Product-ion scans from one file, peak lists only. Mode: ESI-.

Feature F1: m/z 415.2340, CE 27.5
415.234(18%),
373.223(11%),
328.202(5%),
292.096(4%),
113.023(4%),
105.018(11%),
101.023(6%),
89.023(5%),
71.013(9%),
59.013(100%)

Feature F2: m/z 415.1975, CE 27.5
235.134(46%),
179.055(9%),
161.045(5%),
143.034(6%),
119.034(34%),
113.023(25%),
101.023(35%),
99.044(12%),
95.013(4%),
89.023(76%),
85.028(14%),
72.992(4%),
71.013(59%),
59.013(100%),
58.005(5%)

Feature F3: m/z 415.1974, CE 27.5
415.197(100%),
397.187(5%),
235.134(8%),
173.133(9%),
119.034(11%),
115.039(10%),
113.023(11%),
101.023(20%),
89.023(27%),
87.007(3%),
85.028(10%),
83.013(3%),
72.992(3%),
71.013(33%),
69.033(7%),
59.012(62%)

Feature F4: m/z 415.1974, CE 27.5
415.197(15%),
397.144(8%),
385.145(12%),
373.187(9%),
367.134(10%),
193.123(10%),
161.045(9%),
143.035(4%),
134.036(9%),
121.029(6%),
119.034(6%),
113.023(16%),
101.023(68%),
89.023(18%),
85.028(7%),
83.013(26%),
73.028(75%),
72.992(5%),
71.013(67%),
59.013(100%)

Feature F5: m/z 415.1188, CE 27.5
398.108(10%),
397.147(14%),
397.105(94%),
386.109(11%),
385.147(21%),
385.108(100%),
379.136(4%),
379.097(20%),
367.134(9%),
367.095(17%),
357.114(10%),
355.134(5%),
351.101(5%),
341.197(4%),
339.103(12%),
279.197(10%),
275.072(11%),
264.080(5%),
263.165(26%),
263.071(6%),
249.055(7%),
247.076(5%),
239.128(4%),
236.084(9%),
235.076(10%),
223.076(5%),
149.060(5%),
147.044(16%),
143.049(5%),
131.049(11%),
130.041(4%),
121.029(31%),
93.034(5%),
59.013(32%)

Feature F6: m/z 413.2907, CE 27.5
339.447(5%),
306.418(5%),
280.514(5%),
280.479(5%),
95.059(5%),
71.574(8%),
67.106(4%),
59.013(100%)

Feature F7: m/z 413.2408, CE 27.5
413.240(100%),
369.252(4%),
327.240(12%),
256.203(16%),
225.161(3%),
224.140(2%),
214.156(3%),
208.135(3%),
200.140(3%),
187.108(8%),
183.113(3%),
182.129(2%),
169.097(5%),
166.087(3%),
153.102(3%),
143.118(26%),
140.071(3%),
130.086(6%),
129.102(5%),
129.066(44%),
126.091(4%),
112.039(2%),
112.027(3%),
111.055(2%),
87.055(36%),
82.065(2%),
74.023(47%),
69.969(3%),
59.012(3%),
58.028(7%)

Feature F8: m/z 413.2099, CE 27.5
413.210(7%),
278.221(7%),
277.217(100%),
152.995(24%),
96.959(17%),
78.958(6%)

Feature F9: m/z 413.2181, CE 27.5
371.207(7%),
101.023(5%),
85.028(4%),
71.013(8%),
59.013(100%)

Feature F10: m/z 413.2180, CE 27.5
371.207(10%),
101.023(5%),
85.028(5%),
71.013(8%),
59.013(100%)

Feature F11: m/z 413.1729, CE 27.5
277.217(18%),
152.995(5%),
126.995(32%),
59.012(100%)

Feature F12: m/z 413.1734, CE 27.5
126.995(29%),
59.012(100%)

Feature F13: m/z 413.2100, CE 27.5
413.208(7%),
278.221(8%),
277.217(100%),
152.995(23%),
78.958(5%)

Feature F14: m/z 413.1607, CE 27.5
250.095(7%),
249.092(100%),
248.084(4%),
143.049(4%),
119.049(13%),
119.034(5%),
115.054(5%),
103.039(9%),
101.023(9%),
93.033(12%),
89.023(10%),
85.028(11%),
73.028(6%),
71.013(14%),
59.013(46%)

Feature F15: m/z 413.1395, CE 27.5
413.142(44%),
396.133(14%),
395.129(100%),
384.132(10%),
383.129(88%),
355.133(11%),
354.127(5%),
353.118(4%),
301.087(5%),
289.087(5%),
275.072(7%),
264.079(4%),
263.071(10%),
261.092(7%),
247.076(4%),
235.076(6%),
223.076(27%),
211.076(6%),
192.042(12%),
189.055(78%),
171.044(7%),
161.060(65%),
160.052(15%),
147.044(19%),
119.049(6%),
93.033(13%)

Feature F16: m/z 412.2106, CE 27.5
412.211(26%),
216.168(6%),
215.165(100%),
196.037(8%),
169.159(4%),
140.011(5%),
78.958(13%)

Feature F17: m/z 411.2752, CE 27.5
379.445(15%),
355.918(12%),
218.110(13%),
154.999(19%),
152.995(21%),
78.958(19%),
59.013(100%),
50.038(12%)

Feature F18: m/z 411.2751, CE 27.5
353.216(23%),
320.239(7%),
197.027(7%),
154.999(7%),
152.994(8%),
137.086(6%),
96.959(6%),
78.958(6%),
59.012(100%)

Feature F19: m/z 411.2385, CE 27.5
294.215(9%),
293.212(100%),
275.201(9%),
223.134(6%),
195.138(5%),
135.029(49%),
89.023(6%),
75.007(44%),
59.012(11%)

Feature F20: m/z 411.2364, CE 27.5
383.128(5%),
351.215(53%),
330.237(6%),
329.273(4%),
329.233(76%),
251.126(52%),
249.113(18%),
234.118(5%),
233.116(100%),
231.099(7%),
229.144(12%),
221.115(10%),
211.133(30%),
193.123(5%),
193.084(17%),
183.139(5%),
171.102(12%),
165.128(13%),
139.112(4%),
78.958(12%),
69.921(7%),
61.987(13%),
59.012(6%)

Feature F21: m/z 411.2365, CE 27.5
352.214(9%),
351.215(100%),
333.190(10%),
330.237(5%),
329.233(62%),
249.111(19%),
237.098(5%),
233.116(21%),
223.095(8%),
221.116(24%),
219.099(14%),
211.134(6%),
207.100(5%),
199.134(7%),
193.084(20%),
181.123(6%),
171.102(5%),
139.112(4%),
129.091(8%),
96.959(10%),
71.057(5%),
61.987(5%),
59.013(8%)

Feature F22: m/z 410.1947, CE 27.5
410.194(25%),
214.153(6%),
213.149(100%),
196.037(10%),
195.138(13%),
183.138(4%),
140.011(5%),
78.958(21%)

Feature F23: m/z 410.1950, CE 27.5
410.195(31%),
214.153(7%),
213.149(100%),
196.037(10%),
195.139(16%),
183.138(15%),
140.011(6%),
78.958(23%)

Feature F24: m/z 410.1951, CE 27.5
410.195(10%),
214.152(7%),
213.149(100%),
195.138(13%),
183.138(5%),
78.958(9%)

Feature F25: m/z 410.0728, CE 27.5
295.102(14%),
236.056(8%),
192.066(5%),
191.019(7%),
174.055(4%),
173.008(49%),
154.997(14%),
147.044(8%),
133.050(15%),
129.018(4%),
111.008(100%),
101.023(5%),
85.028(18%),
72.992(9%),
71.012(5%),
59.013(9%)

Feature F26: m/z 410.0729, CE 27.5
236.056(5%),
192.066(5%),
191.019(10%),
173.008(40%),
154.997(14%),
147.045(9%),
129.018(5%),
111.008(100%),
85.028(17%),
72.992(9%)

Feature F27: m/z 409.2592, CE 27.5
241.217(48%),
152.995(100%),
96.968(6%),
78.958(60%),
59.013(4%)

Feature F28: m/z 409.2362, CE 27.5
409.236(12%),
152.995(100%),
96.968(5%),
78.958(71%)

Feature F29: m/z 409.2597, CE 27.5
242.221(6%),
241.217(100%),
152.995(31%),
78.958(26%),
59.013(25%)

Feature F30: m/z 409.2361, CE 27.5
409.236(13%),
152.995(100%),
96.968(5%),
78.958(63%)

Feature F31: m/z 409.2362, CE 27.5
409.236(11%),
152.995(100%),
96.968(5%),
78.958(65%)

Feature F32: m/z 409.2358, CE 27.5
409.235(16%),
241.217(38%),
167.010(4%),
152.995(100%),
96.969(5%),
78.958(63%)

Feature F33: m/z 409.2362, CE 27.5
409.236(11%),
152.995(100%),
96.968(7%),
78.958(78%)

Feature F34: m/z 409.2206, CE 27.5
349.199(14%),
328.220(4%),
327.217(28%),
275.090(5%),
249.111(19%),
249.098(15%),
232.103(6%),
231.100(100%),
209.117(7%),
167.107(17%),
163.112(9%),
152.995(9%),
80.916(4%),
78.958(9%),
59.013(16%)

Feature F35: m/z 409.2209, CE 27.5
373.119(5%),
350.197(8%),
349.199(92%),
331.189(31%),
328.220(9%),
327.218(100%),
313.177(12%),
312.118(6%),
287.163(7%),
280.129(7%),
279.109(24%),
273.151(5%),
261.111(10%),
249.110(15%),
243.100(5%),
239.127(5%),
237.098(6%),
233.116(6%),
221.116(20%),
219.100(82%),
209.119(8%),
207.100(19%),
197.118(39%),
193.084(8%),
185.118(17%),
177.931(5%),
169.122(4%),
152.994(6%),
122.863(4%),
111.080(22%),
93.034(5%),
78.958(25%),
71.012(9%),
67.977(5%),
61.987(44%),
59.013(14%)

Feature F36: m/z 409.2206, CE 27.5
350.201(8%),
349.199(90%),
331.190(13%),
328.218(4%),
327.218(59%),
313.179(7%),
273.146(5%),
261.111(25%),
252.116(6%),
251.110(40%),
249.109(5%),
234.119(5%),
233.116(100%),
231.101(11%),
229.144(9%),
221.117(12%),
219.100(5%),
211.134(14%),
207.099(14%),
193.084(29%),
183.138(6%),
179.105(4%),
171.101(15%),
165.127(18%),
152.995(21%),
137.096(5%),
127.111(4%),
97.028(9%),
96.968(5%),
96.959(10%),
85.028(10%),
78.958(99%),
71.012(5%),
61.987(5%),
59.012(12%),
57.033(5%)

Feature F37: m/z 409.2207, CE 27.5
393.189(9%),
350.199(8%),
349.199(66%),
331.187(11%),
329.233(5%),
328.221(9%),
327.217(100%),
261.111(14%),
251.125(40%),
249.113(14%),
234.119(5%),
233.116(99%),
231.100(16%),
229.144(18%),
222.089(5%),
221.116(17%),
219.100(5%),
211.133(25%),
209.117(7%),
207.100(13%),
193.084(34%),
171.102(46%),
165.128(19%),
137.096(7%),
125.096(6%),
99.925(7%),
97.065(7%),
97.028(19%),
96.959(34%),
85.028(25%),
79.956(5%),
78.958(5%),
71.012(9%),
69.033(6%),
59.013(17%),
57.033(5%)

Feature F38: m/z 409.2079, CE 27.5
277.165(5%),
229.144(14%),
171.006(19%),
164.071(5%),
152.995(26%),
101.023(4%),
96.969(9%),
89.023(8%),
78.958(100%),
71.013(10%),
59.013(11%)

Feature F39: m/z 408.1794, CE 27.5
408.179(19%),
212.137(6%),
211.133(100%),
196.037(10%),
183.138(9%),
140.011(5%),
78.958(21%)

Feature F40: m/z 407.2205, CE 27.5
407.220(5%),
239.201(4%),
152.995(100%),
96.968(7%),
78.958(50%)

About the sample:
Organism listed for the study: Cucurbita moschata
Instrument: Q Exactive
Title: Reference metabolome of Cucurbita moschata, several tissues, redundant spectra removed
